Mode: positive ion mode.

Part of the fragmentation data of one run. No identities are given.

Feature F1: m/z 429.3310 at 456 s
Peak m/z	Height
77.0397	2
103.0287	2
105.0695	3
119.0934	2
121.0996	2
123.1182	2
123.1456	2
127.0431	2
138.9922	2
151.1608	2
156.0864	2
175.0367	3
199.1484	4
205.1090	2
210.9461	2
221.1187	2
227.2689	2
257.1660	2
261.0103	3
279.8920	2
300.0742	2
347.8183	3
366.2342	2
429.3296	100

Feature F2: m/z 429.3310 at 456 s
Peak m/z	Height
94.0724	3
95.0904	4
97.0713	4
97.1260	3
103.0556	4
105.0715	4
120.0877	4
120.9868	3
133.0793	6
138.9875	3
139.0016	4
239.1642	15
248.1234	5
266.9843	4
267.1942	5
301.0686	4
302.0627	3
318.0771	4
326.0756	4
331.8229	4
347.8208	7
393.2062	3
429.3274	100

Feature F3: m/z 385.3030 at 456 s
Peak m/z	Height
86.0622	5
86.1013	4
95.0840	5
105.0731	8
125.0983	8
156.0915	5
157.1093	4
184.0780	4
191.0811	4
223.1462	20
269.8459	6
276.9095	5
277.2048	4
286.1104	18
287.8616	9
293.1606	4
303.8691	6
310.3140	6
385.3036	100

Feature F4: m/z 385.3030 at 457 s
Peak m/z	Height
72.0477	3
79.0583	3
81.0763	3
86.0935	7
92.0564	3
93.0734	3
95.0566	5
100.0801	3
109.1059	15
117.0759	3
134.9115	3
141.0769	4
151.1084	3
165.1297	3
179.1297	3
193.1071	3
218.2121	13
223.1408	11
229.8794	3
258.8503	9
281.1251	6
283.1368	3
287.8596	12
287.9177	5
288.8614	8
303.8790	3
342.3957	4
385.3057	100

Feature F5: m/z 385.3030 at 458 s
Peak m/z	Height
109.0374	2
117.0738	2
167.0796	2
170.9983	3
196.0707	2
198.1070	2
209.1542	2
223.1376	14
225.1313	3
226.2225	2
231.1034	4
239.1321	2
249.1137	2
262.2182	2
287.8590	7
289.8477	2
296.3450	2
301.9312	2
305.8769	2
306.8623	2
324.2370	2
355.9746	2
369.1325	2
385.2997	100

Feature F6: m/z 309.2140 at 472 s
Peak m/z	Height
81.0750	3
101.0243	4
109.1089	6
111.0856	3
121.0823	3
127.1145	3
138.9570	3
155.0911	3
163.1023	3
174.1345	5
178.0844	4
192.8848	10
194.8779	4
203.0453	3
209.8824	100
210.0311	3
210.8865	25
211.8765	3
211.8882	6
217.1333	3
226.2677	3
227.8895	28
228.8996	11
229.8924	3
236.0755	4
245.9042	3
245.9350	3
263.9192	5

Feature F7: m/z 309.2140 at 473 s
Peak m/z	Height
80.0653	3
92.0582	3
116.0576	4
133.1129	3
140.0587	3
149.0673	5
164.0770	3
181.9322	3
192.8725	8
192.8839	3
194.9636	3
208.8844	3
208.9048	3
209.8815	100
209.9284	4
210.8691	3
210.8823	7
211.8848	5
212.8814	4
226.1216	7
227.8962	19
228.8960	17
245.9041	12
250.9127	4
250.9254	3
268.9180	3
270.9057	3
283.1125	3

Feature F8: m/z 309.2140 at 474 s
Peak m/z	Height
91.0631	7
105.0397	4
105.0768	4
107.0620	3
124.1055	9
151.1582	4
157.0914	5
161.1014	4
183.1085	4
185.1059	4
192.8794	8
200.9431	11
209.8823	100
210.0320	8
210.8855	54
211.8690	4
211.8943	5
221.1044	4
225.8888	4
227.8763	8
227.8927	52
228.8859	9
228.9019	4
229.8882	7
229.9036	5
252.9041	10
263.1927	8
268.9130	10

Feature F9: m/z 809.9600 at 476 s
Peak m/z	Height
70.0694	28
84.0493	13
86.1016	25
91.0613	9
100.0791	7
102.0612	15
115.0906	34
136.0810	64
137.0776	12
174.0986	8
198.1292	15
202.0936	7
224.1515	100
226.1262	49
234.1336	15
241.1726	8
249.1671	13
251.1644	25
252.1478	100
253.1477	17
264.1456	16
269.1774	41
270.1754	7
344.1679	9
380.2085	21
515.2798	8
620.3376	9
652.4561	14

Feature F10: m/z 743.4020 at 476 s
Peak m/z	Height
85.0711	5
86.1026	8
97.0338	10
107.0550	4
148.0795	5
149.0226	23
155.1507	8
167.0376	5
188.0759	4
203.0686	9
241.2287	4
269.1096	13
271.1347	5
287.1171	14
372.0806	5
375.3264	14
402.9133	4
409.2310	41
442.2543	5
485.2277	4
497.2826	82
498.2704	10
511.2929	5
555.2972	4
569.3105	4
655.3505	16
703.5750	5
743.3943	100

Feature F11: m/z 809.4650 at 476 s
Peak m/z	Height
70.0676	26
84.0488	38
91.0563	22
102.0611	16
115.0925	23
119.0521	16
136.0806	63
181.1089	12
198.1317	15
202.0878	12
224.1493	89
225.1493	12
226.1266	65
226.1632	22
233.1213	10
241.1790	12
247.1174	10
252.1461	100
256.1404	15
265.1295	10
269.1735	78
373.1649	14
380.2059	13
545.3160	12
549.8160	23
634.4178	14
733.3635	11
742.8700	14

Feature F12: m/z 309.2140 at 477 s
Peak m/z	Height
65.0396	3
81.0762	3
91.0241	4
91.0558	2
107.0631	2
120.0861	3
120.9613	2
191.8686	3
198.1283	2
209.8813	100
210.8850	31
211.1072	6
211.8780	2
227.8944	23
228.9039	2
245.8927	5
250.1573	2
250.9063	13
251.0828	2
268.9197	6
269.9397	2
270.1139	3

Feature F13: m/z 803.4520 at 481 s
Peak m/z	Height
69.0692	16
84.0465	25
86.1013	10
97.1029	48
102.0591	46
136.0789	18
138.1231	11
148.1143	12
176.1508	25
190.1642	100
207.1981	30
356.2869	14
453.3858	16
454.2191	20
485.1600	14
515.2700	10
601.8522	11
610.3685	16
611.8140	39
611.8602	10
642.3439	16
659.3295	11
665.3928	20
676.3506	21
697.3345	11
698.3499	12
794.4518	13
803.4438	88

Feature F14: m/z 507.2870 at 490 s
Peak m/z	Height
83.0912	3
89.0632	8
91.0524	4
133.0986	11
150.0980	4
165.0158	5
165.0738	3
217.1724	3
220.1232	8
251.2679	4
267.0190	8
270.9982	3
283.0681	4
310.1256	6
324.3457	4
330.1111	3
344.8550	3
359.1896	7
391.2822	3
394.2061	3
394.4080	4
443.8102	3
456.7964	6
465.3175	4
469.0274	3
507.2863	100

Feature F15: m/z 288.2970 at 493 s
Peak m/z	Height
63.9451	5
70.0667	6
71.0889	5
88.0795	100
93.0707	6
95.0841	7
102.0938	13
104.0654	6
105.0833	7
106.0863	13
106.0976	7
117.0773	7
118.9257	7
129.0703	5
131.0771	10
143.0851	6
145.1106	6
158.9649	8
174.0996	6
181.0727	5
183.9450	6
196.0964	6
206.0313	8
218.1131	7
247.0405	6
270.2870	11
272.1772	7
288.2976	26

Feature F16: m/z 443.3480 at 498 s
Peak m/z	Height
77.0398	5
91.0598	11
94.0724	5
105.0757	7
109.1105	5
119.0856	5
128.0684	5
131.0931	7
133.1039	4
143.0931	5
145.1094	5
149.1379	5
155.0959	6
158.1179	4
159.1250	5
171.1220	10
179.0863	4
182.1140	4
194.1118	5
209.1333	10
217.8964	7
241.1934	6
247.1632	5
259.1311	5
261.1350	6
305.2301	4
329.2405	4
443.3423	100

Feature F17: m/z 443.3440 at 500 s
Peak m/z	Height
81.0743	3
91.0578	9
95.0877	5
105.0697	3
105.0796	3
117.0775	4
119.0967	3
128.0720	3
131.0918	5
132.0924	3
143.0885	11
144.0945	5
145.1012	3
147.1187	4
155.0896	3
159.1177	3
169.1207	4
171.1167	3
179.0886	4
182.0531	6
183.1271	5
193.1133	3
215.1156	3
318.2548	4
374.1702	4
380.3491	3
426.2865	3
443.3464	100

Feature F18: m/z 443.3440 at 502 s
Peak m/z	Height
91.0586	3
105.0800	4
107.0892	6
118.0793	5
119.0931	6
128.0669	5
129.0772	3
133.1080	3
143.0858	3
145.1053	5
149.0500	6
157.1092	4
159.1180	10
161.0947	3
165.0673	6
167.0939	3
171.1243	3
183.1213	4
185.1438	3
187.1555	3
193.0972	3
194.1154	3
195.1293	9
197.1427	3
199.1068	3
249.1784	3
261.1449	3
443.3440	100

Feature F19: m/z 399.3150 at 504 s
Peak m/z	Height
93.0738	4
135.1007	4
141.0719	6
148.0303	5
157.0755	5
159.1171	5
175.9976	5
186.0960	7
197.9418	4
200.0966	5
207.0702	5
221.1329	5
233.1039	4
248.9974	4
250.9938	4
281.0573	6
283.0739	4
297.3083	5
298.1548	5
305.9079	5
358.3315	5
393.0675	5
399.3208	100

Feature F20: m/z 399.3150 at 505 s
Peak m/z	Height
65.0461	4
79.0655	12
87.0507	3
105.0724	6
107.0917	3
131.0863	4
141.0656	5
149.0310	3
151.0312	3
154.0638	3
168.9218	4
170.0876	5
178.0446	3
213.2347	3
217.1070	3
240.9405	3
251.1087	3
276.0728	4
342.2432	3
358.3260	3
391.9032	3
399.3197	100

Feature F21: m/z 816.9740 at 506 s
Peak m/z	Height
70.0696	19
86.0994	17
115.0922	45
119.0517	6
136.0800	60
137.0842	7
198.1290	12
202.0923	10
224.1507	100
225.1508	10
226.1275	42
227.1258	8
241.0836	7
246.1378	9
247.1231	16
249.1650	10
250.1646	9
251.1600	14
252.1462	84
269.1731	46
297.1563	9
398.2206	8
508.2560	9
523.2698	7
608.9001	7
630.4496	7
771.6584	7
808.4220	8

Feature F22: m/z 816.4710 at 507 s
Peak m/z	Height
70.0700	20
84.0484	10
86.1000	14
101.0767	9
115.0925	33
119.0521	7
136.0790	76
137.0798	9
141.1089	10
169.1049	11
198.1333	15
202.0905	11
224.1519	79
225.1523	8
225.7608	7
226.1263	51
247.1166	11
249.1675	12
250.1642	9
251.1617	10
252.1463	100
253.1463	10
269.1723	60
274.1302	10
344.1701	12
404.2448	12
648.4602	8
666.4609	12

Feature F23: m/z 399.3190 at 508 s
Peak m/z	Height
81.0714	2
88.0781	3
115.0611	2
150.1302	3
186.1118	3
219.8992	4
245.1084	3
262.1836	2
283.2658	5
283.8490	11
297.1737	2
312.2557	3
353.2284	3
362.3690	3
399.3173	100

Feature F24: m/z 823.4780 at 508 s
Peak m/z	Height
70.0681	18
86.1005	10
91.0594	12
115.0909	42
136.0805	38
137.0822	7
198.1209	7
224.1517	100
225.1529	16
226.1258	42
234.1390	12
247.1183	23
249.1653	8
251.1680	8
252.1466	55
253.1527	9
269.1632	29
269.1812	12
274.1197	10
335.1762	8
363.1776	8
389.1896	14
420.2028	7
432.2480	15
628.3590	15
745.4154	8
788.5097	8
791.4495	8

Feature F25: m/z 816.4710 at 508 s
Peak m/z	Height
70.0681	32
84.0494	12
86.1007	10
91.0590	11
112.1168	8
115.0918	14
136.0807	57
199.1340	9
202.0909	14
224.1519	100
225.1574	11
226.1274	34
247.1187	15
249.1685	12
251.1618	11
252.1455	76
253.1470	14
269.1741	45
270.1726	9
275.1243	9
317.2211	7
344.1709	7
374.2270	7
380.2033	13
399.2339	7
523.2517	7
706.3847	14
749.4240	13

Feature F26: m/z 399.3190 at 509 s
Peak m/z	Height
79.0566	3
88.0248	4
93.0395	3
93.0699	2
105.0759	3
119.0886	6
135.1294	3
136.9078	2
157.0881	8
185.0804	2
185.0991	2
186.1139	11
234.1493	2
237.1307	10
237.1703	3
239.0011	3
274.8980	2
297.2057	2
299.0842	2
300.8449	4
348.9093	2
399.3187	100

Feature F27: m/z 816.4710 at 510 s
Peak m/z	Height
70.0697	35
84.0503	20
86.0968	13
101.0726	8
102.0575	21
115.0922	52
136.0821	72
145.0621	12
197.9471	8
198.1344	13
224.1494	95
225.1544	33
226.1218	44
226.1365	12
247.1121	7
251.1598	16
252.1462	100
253.1533	43
264.1335	10
269.1754	69
389.1956	10
517.3256	10
523.2652	11
548.3309	14
664.4513	7
692.4690	7
809.4584	8
811.5426	7

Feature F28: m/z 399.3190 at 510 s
Peak m/z	Height
93.0648	5
98.9852	5
110.9899	7
128.0719	6
135.9057	5
142.0824	6
147.0489	13
207.9281	5
224.9612	5
240.9381	5
399.3163	100

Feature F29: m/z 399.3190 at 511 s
Peak m/z	Height
82.0776	5
84.0484	5
95.0935	4
97.0749	4
144.0861	4
151.1635	6
192.0901	5
208.1241	5
283.1225	10
287.2135	6
308.8586	4
342.0322	4
399.3149	100

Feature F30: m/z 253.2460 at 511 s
Peak m/z	Height
70.0350	6
98.0633	100
99.0689	6
101.0895	6
111.0716	11
129.8933	26
143.0892	15
199.1329	6
201.9104	6
207.1997	5
218.9151	5
227.0825	14

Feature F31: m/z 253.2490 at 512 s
Peak m/z	Height
80.0504	5
98.0639	100
99.0653	12
140.9466	7
142.0800	5
144.0991	8
155.0359	6
157.0661	7
157.1006	6
195.1323	6
213.0477	6
226.9205	11

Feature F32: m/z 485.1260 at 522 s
Peak m/z	Height
61.9915	5
81.0763	6
94.0678	5
113.0827	6
132.0554	41
167.9608	17
183.9428	6
185.9589	5
203.1603	16
216.1526	5
219.1783	60
220.1959	6
222.0904	7
227.9680	38
279.8137	7
281.1090	7
284.1291	5
298.1155	5
308.2064	6
314.8570	11
322.1353	7
372.2074	5
399.1895	11
427.3719	6
447.3541	8
485.1210	100

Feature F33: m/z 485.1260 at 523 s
Peak m/z	Height
122.9378	2
132.0544	14
133.0559	3
156.0969	3
159.0853	2
162.1370	3
167.0652	6
167.9637	4
185.1351	2
198.9845	2
203.1510	3
208.1409	3
219.1794	22
219.2604	3
220.1755	4
227.9190	2
227.9689	13
250.0603	2
263.0679	2
264.0330	3
265.2009	2
270.1324	3
322.3121	2
350.1875	3
387.7822	3
396.8342	3
443.3268	3
485.1234	100

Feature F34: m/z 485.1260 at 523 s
Peak m/z	Height
72.0487	2
88.0797	3
119.0128	4
121.9876	3
122.9373	14
127.0488	2
132.0529	4
133.1037	8
146.0709	2
159.1266	2
167.9619	2
186.1179	2
189.1273	5
195.1587	5
204.1532	2
219.1813	16
227.9519	2
233.1379	2
278.1204	2
281.1001	2
323.1331	5
339.2131	2
357.0521	4
359.8380	2
371.2487	2
444.2238	6
485.1262	100

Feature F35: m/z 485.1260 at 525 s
Peak m/z	Height
138.1369	6
154.0717	4
195.2019	4
203.1465	6
219.1857	16
220.1924	7
226.9029	4
271.2021	4
272.2089	5
274.2843	5
301.2703	4
307.1653	9
329.1782	4
350.3270	4
359.0708	4
408.1245	5
443.3194	5
485.1279	100

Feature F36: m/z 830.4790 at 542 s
Peak m/z	Height
70.0679	19
84.0483	26
86.1004	20
102.0591	15
115.0911	44
136.0805	60
176.1065	25
198.1262	35
224.1484	100
225.1572	19
226.1270	71
227.1319	21
234.1242	13
241.1753	17
246.1352	11
247.1142	29
249.1718	15
251.1633	27
252.1465	72
269.1739	56
270.1767	15
274.1156	12
389.1992	20
398.3166	16
662.3521	19
666.4492	19
723.4008	11
808.4535	11

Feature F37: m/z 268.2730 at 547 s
Peak m/z	Height
86.1010	100
87.0915	5
87.1024	2
89.0477	10
138.9590	3
140.1186	2
142.1293	2
148.0841	2
156.1465	6
191.0938	2
196.1271	13
237.1518	2
268.2729	76

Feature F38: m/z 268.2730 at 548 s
Peak m/z	Height
69.0747	6
77.0433	3
84.0827	7
86.0356	4
86.1006	100
87.1028	5
108.0864	3
112.0822	4
140.1094	6
156.1460	3
170.1605	3
268.2727	91

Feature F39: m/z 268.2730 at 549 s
Peak m/z	Height
81.0728	4
84.0855	4
86.1003	100
87.1034	4
142.1300	4
156.1456	3
170.1590	3
268.2721	91

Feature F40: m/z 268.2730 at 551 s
Peak m/z	Height
69.0744	2
84.0854	6
86.1007	77
87.1032	6
95.0914	2
112.0811	3
140.1106	3
156.1445	4
268.2716	100

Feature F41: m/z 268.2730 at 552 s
Peak m/z	Height
69.0743	3
77.0414	2
84.0859	3
86.1003	75
87.1053	3
95.0866	4
112.0812	3
127.0963	2
140.1149	7
142.0455	2
156.1465	6
157.1080	2
170.1598	3
178.7800	2
186.9603	2
209.0972	3
268.2718	100

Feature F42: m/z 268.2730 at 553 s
Peak m/z	Height
96.0440	1
102.0926	1
108.9837	1
110.1493	1
121.1064	2
138.9603	3
139.0873	1
142.1268	13
144.1131	3
156.1487	2
156.1787	1
165.0752	1
170.1128	2
170.1489	1
170.1613	2
170.1810	3
184.1732	3
196.0100	1
213.1624	7
226.1620	1
252.1961	2
268.2720	100

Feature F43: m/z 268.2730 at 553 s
Peak m/z	Height
69.0737	8
71.0923	3
72.0906	3
85.1113	3
86.1001	95
87.1025	5
102.0935	5
105.0388	9
136.1010	7
136.1200	3
140.1090	9
142.1254	2
142.1347	3
156.1478	5
169.1072	3
170.1548	2
179.0908	3
183.1014	3
199.1192	2
199.1527	3
206.0939	4
239.0982	3
246.9121	4
268.2709	100

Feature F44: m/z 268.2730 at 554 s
Peak m/z	Height
84.0864	4
85.0668	4
85.1069	4
86.1010	100
87.1063	5
88.0238	4
93.0713	5
104.9463	14
108.0835	4
109.1106	4
112.0770	4
112.0887	5
114.0982	4
115.0539	8
126.1383	6
128.0704	4
128.1121	4
131.1054	12
138.9598	4
142.1287	4
145.1034	20
146.0654	4
156.1459	4
158.1071	14
167.0935	4
229.1366	4
239.1338	4
268.2741	81

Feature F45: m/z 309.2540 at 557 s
Peak m/z	Height
77.0447	18
79.0644	4
81.0755	9
91.0554	11
92.0309	6
93.0712	31
95.0883	24
105.0742	20
107.0541	6
107.0910	9
109.0712	10
117.0723	7
118.0828	14
119.0847	30
119.0981	7
133.1083	10
135.0485	100
136.0533	10
146.0773	18
153.1254	13
161.1033	95
165.1298	19
180.1495	7
209.8792	70
210.8809	9
210.8947	11
212.8774	18
252.9098	18

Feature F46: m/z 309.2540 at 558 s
Peak m/z	Height
79.0592	6
81.0741	6
83.0839	13
91.0585	15
92.0313	5
93.0727	24
95.0527	5
95.0906	5
103.0572	6
105.0739	22
107.0529	11
107.0904	6
109.0674	13
110.0728	5
117.0730	11
118.0823	13
119.0871	8
121.1153	5
123.0870	6
133.1087	7
135.0476	57
146.0755	23
161.1025	100
162.1050	18
165.1327	20
209.8668	6
209.8822	29
227.8927	10

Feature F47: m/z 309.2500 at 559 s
Peak m/z	Height
77.0428	10
79.0551	3
81.0751	16
83.0522	3
91.0599	20
93.0752	12
95.0913	6
105.0692	6
106.0763	5
107.0532	14
107.0913	6
109.1070	6
118.0840	8
119.0937	4
131.0883	5
133.1080	8
135.0492	66
135.0944	3
146.0748	7
161.1017	100
162.1042	6
165.1306	21
173.1429	3
187.1545	8
209.8821	24
227.8897	5
245.9047	5
268.2686	4

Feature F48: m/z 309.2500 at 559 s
Peak m/z	Height
77.0387	14
79.0594	9
91.0591	23
93.0727	14
95.0551	6
95.0892	8
97.0703	13
105.0731	12
107.0535	8
107.0883	13
109.0704	3
117.0735	7
118.0824	10
119.0899	8
120.0992	5
131.0524	6
133.1075	9
135.0500	33
136.0513	4
136.0602	7
146.0789	15
147.0473	4
161.1017	100
162.1061	12
165.1329	4
209.8792	18
227.8920	9
243.9003	4

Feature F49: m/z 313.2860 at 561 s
Peak m/z	Height
67.0614	5
71.0916	5
73.0505	21
81.0722	7
83.0882	5
85.0672	7
85.1063	5
88.0814	6
95.0891	21
106.0922	8
176.9913	6
191.0093	38
192.0106	9
192.9985	24
205.0241	16
207.0272	9
207.0408	31
211.0037	7
248.9987	100
249.9953	26
250.9749	22
265.0294	56
266.0310	11
267.0041	10
281.0536	23
282.0597	6
286.2648	8
298.3192	7

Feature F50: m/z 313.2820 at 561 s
Peak m/z	Height
73.0506	34
85.1042	27
88.0852	9
89.0605	9
90.0725	11
95.0899	26
147.0935	10
164.1008	15
178.9737	15
191.0100	75
192.0104	11
192.9866	40
204.0068	10
205.0243	25
207.0020	10
207.0359	56
209.0320	17
210.0122	15
210.9898	14
248.9992	100
249.9988	25
250.9783	32
265.0253	66
266.0317	22
267.0179	15
270.9553	12
281.0648	35
299.0644	12

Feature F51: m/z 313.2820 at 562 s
Peak m/z	Height
73.0506	47
88.0799	27
95.0876	7
106.0872	7
178.9706	23
179.0039	11
191.0093	79
192.9857	18
205.0212	18
205.0387	16
207.0201	9
207.0409	50
208.0364	14
211.1082	9
225.0584	16
227.7411	7
248.9731	22
248.9955	100
250.0013	18
250.9755	32
251.0052	9
252.9505	16
265.0296	83
266.0279	30
281.0637	8
281.0777	12
282.0650	9
283.0423	8
